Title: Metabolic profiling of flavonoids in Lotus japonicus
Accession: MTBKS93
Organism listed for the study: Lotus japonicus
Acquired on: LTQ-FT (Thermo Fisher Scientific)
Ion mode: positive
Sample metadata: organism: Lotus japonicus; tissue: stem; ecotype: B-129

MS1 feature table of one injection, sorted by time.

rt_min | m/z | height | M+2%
44.52 | 433.113 | 5.3e4 | -
44.52 | 249.206 | 4.6e4 | -
44.54 | 662.024 | 2.5e4 | -
44.55 | 642.287 | 9.9e4 | -
44.55 | 266.232 | 5.5e4 | -
44.55 | 368.191 | 2.0e4 | -
44.56 | 610.272 | 8.1e4 | -
44.56 | 1140.612 | 2.5e4 | -
44.56 | 1299.536 | 1.8e4 | -
44.56 | 1093.355 | 5.8e4 | -
44.58 | 1263.540 | 4.8e4 | -
44.58 | 315.647 | 3.1e4 | -
44.58 | 420.869 | 2.2e4 | -
44.58 | 1278.613 | 2.0e4 | -
44.59 | 630.783 | 6.7e4 | -
44.59 | 315.648 | 6.4e4 | -
44.59 | 249.206 | 5.8e4 | -
44.59 | 1272.576 | 4.1e4 | -
44.59 | 1270.098 | 3.9e4 | -
44.59 | 315.899 | 3.3e4 | -
44.59 | 1407.643 | 2.6e4 | -
44.59 | 1284.069 | 2.5e4 | -
44.59 | 558.266 | 2.3e4 | -
44.60 | 1133.299 | 3.3e4 | -
44.60 | 1119.683 | 1.6e4 | -
44.61 | 266.232 | 5.0e4 | -
44.61 | 420.527 | 3.5e4 | -
44.61 | 271.188 | 3.2e4 | -
44.61 | 420.535 | 3.1e4 | -
44.61 | 681.760 | 2.0e4 | -
44.61 | 1279.615 | 1.9e4 | -
44.61 | 685.256 | 1.9e4 | -
44.61 | 315.897 | 1.6e4 | -
44.62 | 597.379 | 2.5e4 | -
44.62 | 631.283 | 1.0e5 | -
44.62 | 1099.532 | 9.8e4 | -
44.62 | 1270.600 | 5.7e4 | -
44.62 | 650.269 | 3.7e4 | -
44.62 | 420.530 | 3.0e4 | -
44.62 | 1101.655 | 2.6e4 | -
44.62 | 1280.559 | 2.3e4 | -
44.62 | 550.270 | 2.2e4 | -
44.62 | 643.291 | 2.0e4 | -
44.62 | 653.278 | 1.9e4 | -
44.62 | 673.272 | 1.9e4 | -
44.62 | 664.022 | 1.7e4 | -
44.62 | 1315.504 | 1.6e4 | -
44.64 | 378.035 | 7.3e4 | -
44.64 | 777.442 | 6.2e4 | -
44.64 | 681.258 | 2.8e4 | -
44.64 | 380.032 | 2.8e4 | -
44.64 | 420.861 | 2.0e4 | -
44.64 | 1441.205 | 1.9e4 | -
44.64 | 854.710 | 1.7e4 | -
44.65 | 249.206 | 5.3e4 | -
44.65 | 1289.046 | 2.6e4 | -
44.65 | 476.738 | 2.2e4 | -
44.65 | 759.431 | 1.7e4 | -
44.67 | 1273.077 | 6.3e4 | -
44.67 | 658.256 | 2.0e4 | -
44.67 | 1101.539 | 1.8e4 | -
44.69 | 791.421 | 3.1e4 | -
44.69 | 271.188 | 2.4e4 | -
44.69 | 1293.545 | 1.7e4 | -
44.69 | 685.754 | 2.9e4 | -
44.69 | 1288.543 | 2.5e4 | -
44.69 | 611.290 | 2.0e4 | -
44.70 | 642.789 | 4.6e4 | -
44.71 | 1283.509 | 3.3e4 | -
44.72 | 249.206 | 4.1e4 | -
44.72 | 1441.710 | 1.7e4 | -
44.74 | 814.968 | 3.8e4 | -
44.76 | 1146.532 | 1.6e4 | -
44.78 | 266.232 | 4.1e4 | -
44.81 | 910.334 | 1.8e4 | -
44.83 | 945.338 | 8.1e4 | 18
44.83 | 266.232 | 4.5e4 | -
44.84 | 249.206 | 4.4e4 | -
44.86 | 985.331 | 2.8e4 | -
44.95 | 249.206 | 4.3e4 | -
44.95 | 1253.642 | 2.7e4 | -
44.97 | 376.038 | 7.5e4 | -
44.97 | 943.525 | 2.4e4 | -
44.98 | 1251.636 | 1.1e5 | -
45.01 | 1273.618 | 1.8e4 | -
45.03 | 936.370 | 2.8e4 | -
45.04 | 379.039 | 4.3e4 | -
45.05 | 271.188 | 2.4e4 | -
45.06 | 744.234 | 6.7e4 | -
45.06 | 726.296 | 6.1e4 | -
45.06 | 896.339 | 2.8e4 | -
45.08 | 727.208 | 1.0e5 | 9
45.09 | 271.188 | 2.4e4 | -
45.09 | 1267.595 | 1.9e4 | -
45.11 | 249.206 | 4.3e4 | -
45.11 | 1101.655 | 2.2e4 | -
45.12 | 1092.594 | 2.2e4 | -
45.15 | 813.463 | 4.0e4 | 14
45.15 | 472.753 | 2.1e4 | -
45.15 | 1268.599 | 1.6e4 | -
45.17 | 249.206 | 4.2e4 | -
45.17 | 967.487 | 3.6e4 | 17
45.17 | 1022.516 | 1.8e4 | -
45.17 | 1093.598 | 1.7e4 | -
45.18 | 549.125 | 4.8e4 | -
45.19 | 378.035 | 6.1e4 | -
45.21 | 1139.605 | 3.9e4 | -
45.23 | 973.500 | 3.9e4 | -
45.25 | 271.188 | 2.4e4 | -
45.26 | 610.269 | 5.9e4 | -
45.26 | 821.405 | 1.6e4 | -
45.26 | 378.035 | 7.0e4 | -
45.26 | 1101.655 | 2.4e4 | -
45.26 | 235.180 | 1.7e4 | -
45.28 | 266.232 | 4.8e4 | -
45.28 | 562.334 | 2.1e4 | -
45.30 | 754.328 | 3.3e4 | -
45.33 | 690.333 | 3.5e4 | -
45.33 | 719.291 | 2.0e4 | -
45.35 | 810.391 | 8.9e4 | -
45.38 | 821.909 | 2.2e4 | -
45.39 | 1105.578 | 1.8e4 | -
45.40 | 810.392 | 6.5e4 | -
45.41 | 610.265 | 6.5e4 | -
45.44 | 376.038 | 6.7e4 | -
45.45 | 1140.614 | 2.1e4 | -
45.45 | 271.188 | 2.2e4 | -
45.45 | 975.516 | 1.6e4 | -
45.47 | 235.180 | 1.6e4 | -
45.48 | 1223.558 | 3.3e4 | -
45.48 | 651.302 | 2.1e4 | -
45.51 | 249.206 | 4.2e4 | -
45.53 | 378.035 | 6.4e4 | -
45.53 | 408.223 | 2.7e4 | -
45.53 | 1208.578 | 2.2e4 | -
45.56 | 1207.574 | 3.3e4 | -
45.59 | 1128.391 | 3.4e4 | -
45.59 | 1105.542 | 2.8e4 | 20
45.59 | 1273.582 | 2.6e4 | -
45.59 | 826.312 | 1.6e4 | -
45.60 | 811.452 | 3.5e4 | -
45.61 | 957.505 | 3.9e4 | -
45.61 | 271.188 | 2.4e4 | -
45.61 | 235.180 | 2.0e4 | -
45.61 | 1119.558 | 2.0e4 | -
45.61 | 625.801 | 1.9e4 | -
45.63 | 1122.585 | 2.4e4 | -
45.66 | 1092.594 | 2.5e4 | -
45.67 | 266.232 | 4.2e4 | -
45.67 | 885.354 | 2.4e4 | -
45.67 | 1102.659 | 1.8e4 | -
45.67 | 1254.609 | 1.8e4 | -
45.70 | 920.391 | 2.5e4 | -
45.72 | 973.500 | 4.7e4 | -
45.73 | 1043.495 | 2.2e4 | -
45.73 | 1251.549 | 1.9e4 | -
45.74 | 533.132 | 3.6e4 | -
45.74 | 498.246 | 3.5e4 | -
45.74 | 523.177 | 1.7e4 | -
45.75 | 376.038 | 7.0e4 | -
45.75 | 719.291 | 2.5e4 | -
45.75 | 462.205 | 1.6e4 | -
45.76 | 479.212 | 1.0e5 | -
45.76 | 974.443 | 5.0e4 | -
45.76 | 266.232 | 5.0e4 | -
45.76 | 249.206 | 4.6e4 | -
45.76 | 979.400 | 2.8e4 | -
45.76 | 271.188 | 2.4e4 | -
45.76 | 754.328 | 2.2e4 | -
45.76 | 1063.471 | 1.7e4 | -
45.78 | 501.194 | 9.8e4 | -
45.78 | 248.119 | 3.2e4 | -
45.78 | 995.364 | 2.9e4 | -
45.78 | 1011.336 | 2.1e4 | -
45.78 | 930.469 | 1.9e4 | -
45.80 | 1042.493 | 6.5e4 | -
45.80 | 461.202 | 6.5e4 | -
45.80 | 1141.653 | 3.6e4 | -
45.80 | 550.842 | 1.6e4 | -
45.81 | 380.032 | 2.3e4 | -
45.83 | 249.206 | 4.6e4 | -
45.83 | 559.362 | 2.5e4 | -
45.83 | 562.334 | 2.2e4 | -
45.83 | 1245.590 | 2.1e4 | -
45.84 | 726.297 | 2.4e4 | -
45.84 | 962.328 | 1.9e4 | -
45.84 | 606.348 | 1.8e4 | -
45.84 | 235.180 | 1.8e4 | -
45.87 | 266.232 | 4.4e4 | -
45.93 | 814.965 | 3.0e4 | -
45.94 | 266.232 | 4.4e4 | -
45.95 | 376.038 | 6.7e4 | -
45.95 | 647.271 | 2.3e4 | -
45.96 | 1139.569 | 6.3e4 | -
45.96 | 379.039 | 4.7e4 | -
45.96 | 611.286 | 2.6e4 | -
45.97 | 1254.619 | 2.2e4 | -
46.02 | 1121.735 | 2.7e4 | -
46.03 | 376.038 | 6.4e4 | -
46.05 | 266.232 | 4.1e4 | -
